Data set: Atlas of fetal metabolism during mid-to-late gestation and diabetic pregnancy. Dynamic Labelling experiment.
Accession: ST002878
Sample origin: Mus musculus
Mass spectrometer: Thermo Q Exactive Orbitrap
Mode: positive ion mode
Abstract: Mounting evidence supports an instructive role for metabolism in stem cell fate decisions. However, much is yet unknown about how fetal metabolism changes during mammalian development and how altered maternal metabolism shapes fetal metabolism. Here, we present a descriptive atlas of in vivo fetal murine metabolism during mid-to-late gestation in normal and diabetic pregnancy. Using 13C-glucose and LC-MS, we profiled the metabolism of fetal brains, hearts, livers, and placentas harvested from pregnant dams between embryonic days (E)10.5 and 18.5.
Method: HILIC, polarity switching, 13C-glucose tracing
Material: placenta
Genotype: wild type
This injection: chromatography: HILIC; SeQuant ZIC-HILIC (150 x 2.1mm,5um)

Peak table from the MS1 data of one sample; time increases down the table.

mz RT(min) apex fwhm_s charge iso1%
360.8631 22.56 9.0e3 556 - -
215.1021 22.56 7.3e3 268 - -
138.0548 22.56 6.7e3 536 - -
300.9092 22.56 6.3e3 62 - -
80.0250 22.56 5.8e3 700 - -
141.1020 22.56 5.6e3 245 - -
228.1227 22.56 5.5e3 533 - -
87.0445 22.56 3.8e3 72 - -
262.1431 22.56 3.6e3 156 - -
154.0531 22.56 3.1e3 26 - -
88.0761 22.61 9.0e4 13 - -
218.9483 22.61 4.8e4 433 - -
300.8966 22.61 1.8e4 101 - -
322.9044 22.61 4.9e3 65 - -
124.0968 22.61 4.5e3 297 - -
96.0641 22.61 3.7e3 23 - -
362.8968 22.66 1.6e4 134 - -
142.0054 22.66 1.2e4 301 - -
366.8683 22.66 1.0e4 23 - -
400.8557 22.66 9.2e3 55 - -
322.8785 22.66 9.0e3 29 - -
240.9428 22.66 7.8e3 68 - -
444.8453 22.66 6.3e3 91 - -
422.8377 22.66 5.1e3 33 - -
466.8266 22.66 4.9e3 23 - -
280.9350 22.66 4.2e3 16 - -
266.9139 22.66 4.1e3 33 - -
200.9384 22.66 3.0e3 33 - -
196.9380 22.66 2.8e3 23 - -
140.9713 22.72 6.4e4 85 - -
180.9637 22.72 5.2e4 33 - -
240.9298 22.72 1.2e4 33 - -
129.0909 22.72 9.2e3 218 - -
284.9196 22.72 7.8e3 36 - -
186.9118 22.72 7.0e3 26 - -
206.9428 22.72 7.0e3 29 - -
72.0449 22.72 6.5e3 176 - -
100.9792 22.72 6.3e3 170 - -
228.0060 22.72 5.1e3 49 - -
146.1173 22.72 4.3e3 52 - -
266.8961 22.72 4.0e3 13 - -
76.0762 22.72 3.1e3 88 - -
212.0806 22.77 2.1e4 20 - -
272.9145 22.77 8.4e3 20 - -
306.9012 22.77 7.6e3 23 - -
388.8500 22.77 7.1e3 19 - -
226.9038 22.77 6.2e3 26 - -
262.9120 22.77 6.2e3 29 - -
484.8942 22.77 5.6e3 16 - -
202.9456 22.77 5.3e3 20 - -
494.8136 22.77 4.6e3 13 - -
184.9195 22.77 4.2e3 33 - -
280.1206 22.77 4.1e3 78 - -
236.9214 22.77 3.9e3 13 - -
344.2271 22.77 3.6e3 26 - -
184.8885 22.77 2.9e3 23 - -
286.9275 22.83 1.8e4 16 - -
423.9600 22.83 1.0e4 56 - -
250.8914 22.83 9.0e3 23 - -
84.0448 22.83 8.5e3 430 - -
290.8833 22.83 8.3e3 20 - -
402.0147 22.83 7.2e3 20 - -
162.9531 22.83 6.8e3 29 - -
316.9039 22.83 6.6e3 16 - -
87.0557 22.83 6.0e3 268 - -
507.9787 22.83 5.5e3 13 - -
356.8549 22.83 4.9e3 20 - -
446.8452 22.88 8.6e4 13 - -
380.8735 22.88 8.5e4 16 - -
102.0552 22.88 7.2e4 199 - -
486.8377 22.88 4.1e4 13 - -
552.8095 22.88 4.1e4 13 - -
424.8633 22.88 3.3e4 13 - -
318.8994 22.88 2.4e4 16 - -
252.9279 22.88 1.0e4 13 - -
351.4517 22.88 9.8e3 13 - -
112.0758 22.88 9.6e3 46 - -
467.9860 22.88 7.4e3 16 - -
128.9577 22.88 6.5e3 29 - -
463.9524 22.88 4.7e3 13 - -
199.0959 22.88 4.0e3 29 - -
216.0659 22.93 2.3e4 93 - -
212.0810 22.93 2.2e4 16 - -
143.1064 22.93 1.8e4 346 - -
371.1002 22.93 1.3e4 65 - -
212.0598 22.93 6.8e3 20 - -
128.9479 22.93 6.6e3 40 - -
400.2431 22.99 8.9e4 16 1 21
313.1749 22.99 5.4e4 20 1 18
283.1645 22.99 4.7e4 16 - -
335.1954 22.99 3.5e4 16 - -
406.2211 22.99 3.4e4 10 - -
370.2326 22.99 2.4e4 16 - -
375.1878 22.99 2.2e4 13 - -
388.2105 22.99 2.1e4 13 - -
144.9928 22.99 1.8e4 124 - -
335.1566 22.99 1.5e4 20 - -
291.1696 22.99 1.2e4 23 - -
157.0857 22.99 1.2e4 62 - -
215.1636 22.99 1.1e4 446 - -
223.0635 22.99 9.9e3 10 - -
185.1534 22.99 8.9e3 26 - -
212.1270 22.99 7.9e3 39 - -
147.0802 22.99 7.7e3 426 - -
163.0387 22.99 7.0e3 301 - -
279.1584 23.04 9.2e4 13 - -
161.0959 23.04 7.7e4 13 - -
173.1170 23.04 7.5e4 16 1 10
193.1334 23.04 6.9e4 16 1 11
199.1691 23.04 6.5e4 16 - -
319.2834 23.04 6.1e4 13 - -
314.3045 23.04 6.0e4 13 - -
286.2733 23.04 5.8e4 13 - -
193.1585 23.04 5.4e4 16 - -
318.2993 23.04 5.0e4 10 - -
250.1771 23.04 4.4e4 13 - -
107.0705 23.04 4.4e4 13 - -
111.1170 23.04 4.1e4 16 - -
198.0007 23.04 4.1e4 13 - -
212.1640 23.04 4.0e4 13 - -
294.2056 23.04 3.7e4 13 - -
177.0544 23.04 3.6e4 13 - -
222.1485 23.04 3.5e4 10 - -
258.2423 23.04 3.3e4 13 - -
151.0963 23.04 3.1e4 16 - -
340.3199 23.04 3.0e4 16 - -
119.0856 23.04 2.9e4 20 - -
163.1326 23.04 2.8e4 20 - -
249.1845 23.04 2.8e4 10 - -
327.0071 23.04 2.8e4 13 - -
197.1534 23.04 2.5e4 16 - -
177.1272 23.04 2.5e4 13 - -
315.2521 23.04 2.5e4 10 - -
200.1643 23.04 2.5e4 13 - -
329.0040 23.04 2.4e4 16 - -
166.0861 23.04 2.3e4 10 - -
227.2002 23.04 2.3e4 13 - -
137.0960 23.04 2.3e4 16 - -
296.2576 23.04 2.2e4 10 - -
219.9826 23.04 2.2e4 16 - -
123.1169 23.04 2.1e4 23 - -
298.2733 23.04 2.0e4 13 - -
139.1116 23.04 1.9e4 52 - -
219.0985 23.04 1.9e4 16 - -
135.1167 23.04 1.8e4 16 - -
243.1485 23.04 1.8e4 10 - -
313.1893 23.04 1.7e4 13 - -
111.0807 23.04 1.7e4 30 - -
213.1842 23.04 1.7e4 16 - -
191.1638 23.04 1.6e4 13 - -
250.9995 23.04 1.5e4 13 - -
241.2159 23.04 1.4e4 17 - -
137.1324 23.04 1.4e4 85 - -
141.0908 23.04 1.4e4 466 - -
209.1537 23.04 1.4e4 16 - -
261.1590 23.04 1.4e4 16 - -
121.1013 23.04 1.4e4 20 - -
255.2312 23.04 1.4e4 16 - -
225.1843 23.04 1.3e4 10 - -
133.1011 23.04 1.3e4 16 - -
127.1117 23.04 1.3e4 310 - -
304.2472 23.04 1.3e4 20 - -
105.0338 23.04 1.3e4 13 - -
153.1272 23.04 1.3e4 20 - -
223.1688 23.04 1.2e4 16 - -
179.9901 23.04 1.2e4 23 - -
139.0752 23.04 1.2e4 323 - -
193.0018 23.04 1.2e4 16 - -
115.0754 23.04 1.1e4 255 - -
169.1221 23.04 1.1e4 23 - -
186.1487 23.04 1.1e4 16 - -
181.1220 23.04 1.1e4 23 - -
171.1014 23.04 1.0e4 29 - -
167.1065 23.04 9.9e3 516 - -
235.1691 23.04 9.7e3 85 - -
244.1326 23.04 9.3e3 13 - -
158.1174 23.04 9.1e3 49 - -
169.0856 23.04 9.1e3 209 - -
185.1171 23.04 7.7e3 29 - -
115.9642 23.04 7.6e3 33 - -
156.1017 23.04 7.3e3 189 - -
198.1124 23.04 7.1e3 183 - -
99.0808 23.04 6.7e3 26 - -
226.1068 23.04 5.8e3 429 - -
253.1792 23.04 5.8e3 89 - -
138.0912 23.04 5.7e3 101 - -
238.1796 23.10 8.6e4 13 - -
144.9820 23.10 8.1e4 27 - -
158.1538 23.10 7.1e4 17 - -
117.0700 23.10 6.7e4 16 - -
280.2628 23.10 6.1e4 13 - -
211.1690 23.10 4.9e4 16 - -
170.1173 23.10 4.2e4 13 - -
272.2577 23.10 3.9e4 16 - -
153.0908 23.10 3.6e4 16 - -
186.1851 23.10 3.5e4 13 - -
146.9802 23.10 3.3e4 27 - -
214.1796 23.10 3.2e4 16 - -
135.0803 23.10 3.2e4 13 - -
142.1225 23.10 2.9e4 13 - -
125.0961 23.10 2.7e4 16 - -
198.1849 23.10 2.6e4 13 - -
327.0772 23.10 2.6e4 10 - -
196.1694 23.10 2.5e4 13 - -
175.1479 23.10 2.4e4 13 - -
156.1382 23.10 2.4e4 20 - -
188.1280 23.10 2.3e4 17 - -
336.3247 23.10 2.2e4 10 - -
107.0858 23.10 2.1e4 16 - -
197.1282 23.10 1.9e4 13 - -
226.1798 23.10 1.8e4 13 - -
183.1014 23.10 1.8e4 16 - -
168.1381 23.10 1.6e4 13 - -
154.1224 23.10 1.5e4 20 - -
184.1695 23.10 1.4e4 10 - -
151.0864 23.10 1.3e4 20 - -
209.0596 23.10 1.3e4 23 - -
151.1116 23.10 1.3e4 49 - -
183.1379 23.10 1.2e4 16 - -
251.2000 23.10 1.2e4 13 - -
121.9662 23.10 1.1e4 27 - -
165.1021 23.10 1.1e4 13 - -
134.0711 23.10 1.1e4 23 - -
180.1017 23.10 1.0e4 23 - -
81.0704 23.10 1.0e4 75 - -
182.1175 23.10 1.0e4 20 - -
121.0648 23.10 9.9e3 17 - -
181.1584 23.10 9.7e3 17 - -
136.0755 23.10 9.7e3 311 - -
97.1015 23.10 8.9e3 20 - -
230.9160 23.10 8.7e3 20 - -
275.1748 23.10 8.4e3 13 - -
83.0860 23.10 8.3e3 29 - -
191.1791 23.10 8.1e3 17 - -
207.1741 23.10 7.8e3 36 - -
225.1959 23.10 7.7e3 13 - -
105.0701 23.10 7.1e3 26 - -
165.1272 23.10 6.7e3 13 - -
165.0908 23.10 6.6e3 92 - -
192.1381 23.10 5.6e3 13 - -
85.0652 23.10 5.5e3 65 - -
282.2784 23.15 8.9e4 17 - -
228.2317 23.15 7.1e4 17 - -
200.2007 23.15 6.3e4 13 - -
310.3096 23.15 4.5e4 13 - -
172.1693 23.15 4.2e4 13 - -
247.1799 23.15 3.4e4 13 - -
122.0965 23.15 3.3e4 17 - -
210.1851 23.15 3.2e4 13 - -
125.0710 23.15 3.0e4 23 - -
144.1381 23.15 2.5e4 17 - -
169.1334 23.15 2.4e4 23 - -
220.1692 23.15 2.3e4 13 - -
222.1848 23.15 1.9e4 13 - -
284.2943 23.15 1.8e4 10 - -
181.1332 23.15 1.6e4 13 - -
166.1226 23.15 1.1e4 13 - -
136.1120 23.15 6.6e3 60 - -
95.0859 23.21 5.5e4 23 - -
295.0699 23.21 4.1e4 10 - -
113.1092 23.21 1.1e4 13 - -
286.9277 23.21 9.0e3 31 - -
206.9431 23.21 5.4e3 24 - -
195.1127 23.26 6.0e3 17 - -
378.8783 23.26 3.9e3 34 - -
90.0554 23.26 3.5e3 48 - -
680.4789 23.32 6.2e4 20 1 47
274.2735 23.32 4.8e4 13 - -
90.0917 23.32 4.5e4 610 - -
369.3830 23.32 1.8e4 20 1 20
313.3205 23.32 1.5e4 30 1 23
685.4344 23.32 1.4e4 24 1 58
341.3517 23.32 1.2e4 30 1 29
158.0963 23.32 1.2e4 20 - -
128.9482 23.32 1.0e4 20 - -
662.4986 23.32 6.3e3 17 - -
144.0807 23.32 5.8e3 13 - -
387.1608 23.32 4.3e3 51 - -
73.7163 23.32 4.0e3 13 - -
272.9145 23.32 3.6e3 44 - -
701.4078 23.32 3.5e3 13 - -
246.2423 23.38 8.4e4 17 1 14
218.2111 23.38 2.4e4 20 - -
145.0759 23.38 1.6e4 20 - -
285.2893 23.38 9.6e3 30 - -
174.1486 23.38 2.6e3 52 - -
393.4427 23.43 4.4e3 223 - -
463.9525 23.43 2.9e3 34 - -
179.1064 23.43 2.8e3 86 - -
213.0358 23.43 2.7e3 38 - -
512.5024 23.49 4.8e3 27 - -
129.1274 23.49 2.5e3 27 - -
425.1163 23.49 2.4e3 52 - -
647.4570 23.55 8.0e3 34 1 44
141.0657 23.55 3.7e3 110 - -
128.9583 23.66 8.4e3 72 - -
529.9236 23.66 3.7e3 275 - -
182.0479 23.66 2.7e3 45 - -
130.1225 23.72 3.0e4 172 - -
232.0399 23.72 1.9e4 82 - -
206.0244 23.72 1.1e4 175 - -
154.0529 23.72 1.0e4 82 - -
214.9834 23.72 3.8e3 93 - -
223.1687 23.72 3.2e3 31 - -
355.3671 23.72 3.2e3 141 - -
313.2838 23.72 3.1e3 14 - -
540.5330 23.72 3.0e3 31 - -
169.0720 23.72 3.0e3 38 - -
171.1096 23.72 3.0e3 65 - -
194.0979 23.72 2.7e3 31 - -
541.3976 23.72 2.5e3 24 - -
169.0969 23.72 2.4e3 41 - -
285.1800 23.72 2.3e3 45 - -
278.2470 23.77 3.5e3 24 - -
160.9667 23.77 3.2e3 130 - -
405.1708 23.77 2.6e3 38 - -
207.0172 23.77 2.3e3 31 - -
271.1165 23.77 1.9e3 31 - -
413.0119 23.83 1.1e4 59 1 29
149.0960 23.83 2.2e3 17 - -
388.1953 23.89 2.5e3 24 - -
421.1726 23.89 2.0e3 34 - -
369.0223 23.94 5.5e4 59 1 20
112.1081 23.94 2.5e4 35 - -
160.9011 23.94 3.2e3 127 - -
251.2000 23.94 2.2e3 48 - -
115.9642 23.94 2.2e3 34 - -
446.9996 23.94 2.1e3 17 - -
112.1200 24.00 2.9e3 17 - -
112.1248 24.00 2.7e3 24 - -
679.9127 24.00 2.3e3 31 - -
95.0859 24.06 5.3e4 48 - -
146.0810 24.06 2.4e3 41 - -
186.1486 24.06 2.2e3 31 - -
130.0319 24.12 3.0e3 69 - -
133.0858 24.12 2.7e3 137 - -
200.9678 24.12 2.0e3 31 - -
233.1895 24.18 3.1e3 45 - -
137.0708 24.18 2.1e3 21 - -
132.1017 24.23 3.8e3 226 - -
197.1169 24.23 2.2e3 62 - -
297.1589 24.29 2.6e3 117 - -
152.0704 24.29 2.4e3 58 - -
134.0711 24.29 2.3e3 48 - -
462.8185 24.35 2.3e3 48 - -
198.1485 24.35 2.3e3 58 - -
760.7901 24.35 2.1e3 41 - -
112.0992 24.41 3.3e3 59 - -
157.0851 24.41 3.2e3 61 - -
613.9417 24.41 2.9e3 52 - -
537.1639 24.41 2.3e3 31 - -
244.1902 24.47 3.0e3 96 - -
136.0867 24.47 2.4e3 17 - -
280.1615 24.47 2.3e3 38 - -
128.9613 24.47 2.2e3 27 - -
271.2259 24.47 2.0e3 51 - -
95.0858 24.52 6.4e4 28 - -
139.0863 24.52 2.4e3 24 - -
264.1584 24.52 1.9e3 38 - -
112.1080 24.58 3.0e4 76 - -
212.0863 24.58 6.4e3 28 - -
206.0665 24.58 3.5e3 27 - -
198.1849 24.58 2.5e3 82 - -
98.0715 24.58 2.2e3 55 - -
165.0907 24.58 2.2e3 14 - -
300.1435 24.58 2.0e3 20 - -
398.8392 24.64 2.3e3 20 - -
432.2789 24.64 2.3e3 58 - -
258.2421 24.64 2.3e3 48 - -
88.0219 24.69 3.0e3 199 - -
392.2863 24.69 2.5e3 52 - -
299.2572 24.69 2.4e3 58 - -
181.0968 24.75 3.5e3 137 - -
370.1848 24.75 2.7e3 113 - -
526.4295 24.75 2.6e3 34 - -
132.0653 24.75 2.0e3 31 - -
177.1271 24.75 1.8e3 20 - -
122.0810 24.75 1.7e3 34 - -
95.0858 24.81 6.7e4 17 - -
510.3973 24.81 3.4e3 165 - -
251.1999 24.81 2.3e3 21 - -
447.1161 24.86 2.7e3 41 - -
149.0959 24.86 2.1e3 55 - -
204.1226 24.92 2.6e3 99 - -
376.2580 24.98 3.5e3 65 - -
569.9158 24.98 3.3e3 99 - -
551.9679 25.03 3.0e3 134 - -
95.0858 25.15 7.4e4 34 - -
351.4514 25.15 2.8e3 28 - -
167.1428 25.15 2.5e3 55 - -
128.9688 25.15 2.3e3 28 - -
212.0840 25.20 7.1e3 28 - -
124.0967 25.20 2.2e3 24 - -
207.1739 25.20 2.1e3 41 - -
98.9844 25.26 3.6e3 223 - -
141.1020 25.26 3.3e3 227 - -
187.0961 25.26 2.4e3 100 - -
214.9832 25.26 2.3e3 24 - -
319.8941 25.26 2.3e3 52 - -
112.1248 25.32 4.9e3 127 - -
